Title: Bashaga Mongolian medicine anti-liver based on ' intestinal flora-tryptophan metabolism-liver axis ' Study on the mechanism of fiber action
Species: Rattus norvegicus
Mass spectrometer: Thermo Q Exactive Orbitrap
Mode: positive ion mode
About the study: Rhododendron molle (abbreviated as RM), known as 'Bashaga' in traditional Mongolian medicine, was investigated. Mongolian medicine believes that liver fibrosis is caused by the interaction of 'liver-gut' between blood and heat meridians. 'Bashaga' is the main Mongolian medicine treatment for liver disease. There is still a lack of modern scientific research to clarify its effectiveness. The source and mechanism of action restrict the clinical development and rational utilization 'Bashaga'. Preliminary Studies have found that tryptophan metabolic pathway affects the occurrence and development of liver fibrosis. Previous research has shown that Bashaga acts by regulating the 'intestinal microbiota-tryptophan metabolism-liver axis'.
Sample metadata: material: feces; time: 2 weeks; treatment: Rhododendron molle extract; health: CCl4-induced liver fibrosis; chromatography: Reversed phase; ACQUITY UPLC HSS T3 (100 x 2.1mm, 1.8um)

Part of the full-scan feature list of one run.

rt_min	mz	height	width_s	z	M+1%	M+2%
2.90	513.308	4.1e5	9	-	-	-
2.94	248.114	1.8e6	11	-	-	-
2.94	144.048	8.2e5	6	-	-	-
2.94	200.092	7.9e5	13	-	-	-
2.94	181.134	6.3e5	13	-	-	-
2.94	102.014	5.3e5	51	-	-	-
2.94	154.050	4.9e5	9	-	-	-
2.94	139.076	4.6e5	23	-	-	-
2.94	238.144	4.1e5	13	-	-	-
2.94	282.182	3.3e5	24	-	-	-
2.94	284.124	3.0e5	17	-	-	-
2.94	364.223	2.9e5	17	-	-	-
2.94	113.960	2.4e5	24	-	-	-
2.94	307.129	2.3e5	26	-	-	-
2.94	113.968	2.0e5	22	-	-	-
2.97	336.156	2.6e6	11	1	17	-
2.97	208.134	1.1e6	11	-	-	-
2.97	149.060	8.2e5	9	-	-	-
2.97	260.161	5.3e5	23	-	-	-
2.97	206.118	4.8e5	9	-	-	-
2.97	295.129	4.0e5	23	-	-	-
2.97	117.960	3.9e5	41	-	-	-
2.97	338.171	3.8e5	17	-	-	-
2.97	350.171	3.1e5	19	-	-	-
2.97	158.949	2.3e5	24	-	-	-
2.97	236.140	2.1e5	9	-	-	-
3.01	265.155	1.5e6	21	-	-	-
3.01	233.150	1.1e6	17	-	-	-
3.01	202.108	1.0e6	11	-	-	-
3.01	199.976	8.7e5	41	-	-	-
3.01	125.964	6.5e5	103	-	-	-
3.01	184.097	6.4e5	11	-	-	-
3.01	267.170	6.3e5	22	-	-	-
3.01	178.991	6.2e5	75	-	-	-
3.01	131.049	5.9e5	9	-	-	-
3.01	148.112	5.7e5	11	-	-	-
3.01	279.134	5.6e5	19	-	-	-
3.01	301.176	5.1e5	23	-	-	-
3.01	236.128	4.7e5	19	-	-	-
3.01	219.113	4.4e5	11	-	-	-
3.01	199.144	4.4e5	23	-	-	-
3.01	274.202	3.8e5	26	-	-	-
3.01	242.150	3.4e5	13	-	-	-
3.01	362.207	3.4e5	17	-	-	-
3.01	366.166	3.4e5	17	-	-	-
3.01	355.151	3.4e5	13	-	-	-
3.01	360.213	3.3e5	26	-	-	-
3.01	221.092	3.1e5	17	-	-	-
3.01	192.976	2.8e5	55	-	-	-
3.01	322.176	2.6e5	36	-	-	-
3.01	318.146	2.5e5	13	-	-	-
3.01	324.156	2.0e5	17	-	-	-
3.01	294.134	1.9e5	13	-	-	-
3.01	315.192	1.8e5	9	-	-	-
3.05	255.134	2.0e6	30	1	12	-
3.05	140.951	1.1e6	94	-	-	-
3.05	114.967	7.9e5	49	-	-	-
3.05	339.192	7.5e5	11	-	-	-
3.05	244.118	7.0e5	11	-	-	-
3.05	140.071	6.8e5	24	-	-	-
3.05	250.202	5.5e5	17	-	-	-
3.05	218.093	5.2e5	11	-	-	-
3.05	314.208	5.2e5	9	-	-	-
3.05	198.113	5.0e5	17	-	-	-
3.05	112.967	4.8e5	53	-	-	-
3.05	295.202	4.0e5	11	-	-	-
3.05	100.511	3.9e5	38	-	-	-
3.05	211.144	3.7e5	30	-	-	-
3.05	183.077	3.6e5	11	-	-	-
3.05	255.170	3.5e5	19	-	-	-
3.05	348.156	3.4e5	9	-	-	-
3.05	280.155	3.1e5	19	-	-	-
3.05	215.092	3.1e5	19	-	-	-
3.05	197.081	2.4e5	17	-	-	-
3.05	443.276	2.3e5	28	-	-	-
3.05	348.192	2.1e5	11	-	-	-
3.05	186.981	2.0e5	26	-	-	-
3.08	206.045	2.0e6	11	-	-	-
3.08	110.522	1.1e6	11	-	-	-
3.08	257.186	9.8e5	9	-	-	-
3.08	181.086	5.1e5	15	-	-	-
3.08	235.144	4.8e5	24	-	-	-
3.08	130.065	3.0e5	13	-	-	-
3.08	296.197	2.3e5	15	-	-	-
3.08	156.102	2.2e5	11	-	-	-
3.12	305.171	1.8e6	13	-	-	-
3.12	231.171	1.1e6	15	-	-	-
3.12	172.520	1.1e6	6	-	-	-
3.12	381.228	6.7e5	13	-	-	-
3.12	183.102	6.6e5	13	-	-	-
3.12	346.115	5.8e5	6	-	-	-
3.12	281.186	4.7e5	17	-	-	-
3.12	241.105	4.6e5	13	-	-	-
3.12	391.186	3.3e5	15	-	-	-
3.12	252.160	2.3e5	11	-	-	-
3.12	111.522	1.9e5	19	-	-	-
3.12	289.176	1.8e5	13	-	-	-
3.15	205.097	2.1e6	7	-	-	-
3.15	237.160	1.8e6	17	1	14	-
3.15	230.048	1.1e6	7	-	-	-
3.15	172.957	1.0e6	41	-	-	-
3.15	311.160	8.1e5	34	-	-	-
3.15	115.964	7.3e5	9	-	-	-
3.15	383.182	6.5e5	11	-	-	-
3.15	345.181	5.6e5	9	-	-	-
3.15	236.056	5.0e5	9	-	-	-
3.15	324.217	5.0e5	9	-	-	-
3.15	285.181	3.3e5	17	-	-	-
3.15	305.150	3.1e5	21	-	-	-
3.15	277.155	2.5e5	13	-	-	-
3.15	209.092	2.4e5	24	-	-	-
3.15	328.187	2.2e5	15	-	-	-
3.15	291.171	2.1e5	21	-	-	-
3.15	201.993	1.7e5	26	-	-	-
3.15	201.976	1.7e5	11	-	-	-
3.19	385.176	2.3e6	9	-	-	-
3.19	309.181	2.3e6	11	-	-	-
3.19	197.129	2.1e6	11	-	-	-
3.19	143.040	1.9e6	36	-	-	-
3.19	297.181	1.7e6	11	-	-	-
3.19	234.124	1.7e6	11	-	-	-
3.19	165.983	1.5e6	62	-	-	-
3.19	319.166	1.5e6	11	-	-	-
3.19	190.134	1.2e6	7	-	-	-
3.19	227.176	1.1e6	9	-	-	-
3.19	248.149	9.6e5	9	-	-	-
3.19	260.103	9.3e5	9	-	-	-
3.19	335.160	8.9e5	9	-	-	-
3.19	168.066	8.8e5	11	-	-	-
3.19	156.991	7.4e5	105	-	-	-
3.19	281.022	6.9e5	9	-	-	-
3.19	457.197	6.8e5	9	-	-	-
3.19	321.181	6.6e5	15	-	-	-
3.19	311.197	6.5e5	9	-	-	-
3.19	180.990	5.3e5	66	-	-	-
3.19	134.097	5.2e5	9	-	-	-
3.19	319.137	5.1e5	9	-	-	-
3.19	278.114	5.1e5	11	-	-	-
3.19	337.176	3.0e5	24	-	-	-
3.19	337.140	2.9e5	30	-	-	-
3.19	155.987	2.6e5	28	-	-	-
3.19	312.192	2.4e5	17	-	-	-
3.19	288.181	2.4e5	13	-	-	-
3.19	296.186	2.2e5	11	-	-	-
3.19	148.019	2.1e5	28	-	-	-
3.23	220.155	1.7e6	11	-	-	-
3.23	152.995	1.7e6	55	-	-	-
3.23	171.993	1.4e6	55	-	-	-
3.23	249.160	9.7e5	11	-	-	-
3.23	333.181	8.5e5	13	-	-	-
3.23	266.175	7.0e5	11	-	-	-
3.23	263.139	5.1e5	28	-	-	-
3.23	307.165	4.5e5	19	-	-	-
3.23	195.994	4.4e5	58	-	-	-
3.23	321.145	4.0e5	15	-	-	-
3.23	376.139	3.7e5	11	-	-	-
3.23	280.082	3.5e5	9	-	-	-
3.23	174.954	3.2e5	38	-	-	-
3.23	287.139	2.5e5	19	-	-	-
3.23	277.119	2.5e5	26	-	-	-
3.23	184.003	2.4e5	28	-	-	-
3.23	154.997	2.0e5	28	-	-	-
3.23	194.975	2.0e5	34	-	-	-
3.23	345.132	2.0e5	11	-	-	-
3.23	225.160	1.9e5	11	-	-	-
3.26	388.254	1.8e6	8	-	-	-
3.26	286.144	1.7e6	8	-	-	-
3.26	349.176	1.0e6	13	-	-	-
3.26	324.192	9.0e5	11	-	-	-
3.26	247.108	8.9e5	11	-	-	-
3.26	371.228	7.4e5	6	-	-	-
3.26	155.991	7.2e5	58	-	-	-
3.26	285.123	6.0e5	13	-	-	-
3.26	153.994	4.2e5	58	-	-	-
3.26	158.986	4.0e5	58	-	-	-
3.26	167.999	3.8e5	36	-	-	-
3.26	166.983	2.6e5	34	-	-	-
3.30	199.988	3.5e5	51	-	-	-
3.30	183.081	2.1e5	43	-	-	-
3.33	432.281	2.5e6	8	-	-	-
3.33	302.196	2.4e6	8	-	-	-
3.33	307.985	2.2e6	15	-	-	-
3.33	278.196	2.1e6	19	-	-	-
3.33	306.181	1.4e6	6	-	-	-
3.33	161.047	1.4e6	9	-	-	-
3.33	344.033	1.3e6	9	-	-	-
3.33	194.118	1.0e6	13	-	-	-
3.33	349.012	9.9e5	6	-	-	-
3.33	245.186	9.3e5	13	-	-	-
3.33	247.144	8.0e5	8	-	-	-
3.33	248.140	7.9e5	8	-	-	-
3.33	498.281	7.8e5	11	-	-	-
3.33	405.807	7.6e5	9	-	-	-
3.33	313.163	7.1e5	11	-	-	-
3.33	262.119	6.6e5	13	-	-	-
3.33	437.237	6.3e5	8	-	-	-
3.33	257.001	6.2e5	6	-	-	-
3.33	355.223	6.0e5	8	-	-	-
3.33	251.175	6.0e5	15	-	-	-
3.33	338.208	5.4e5	8	-	-	-
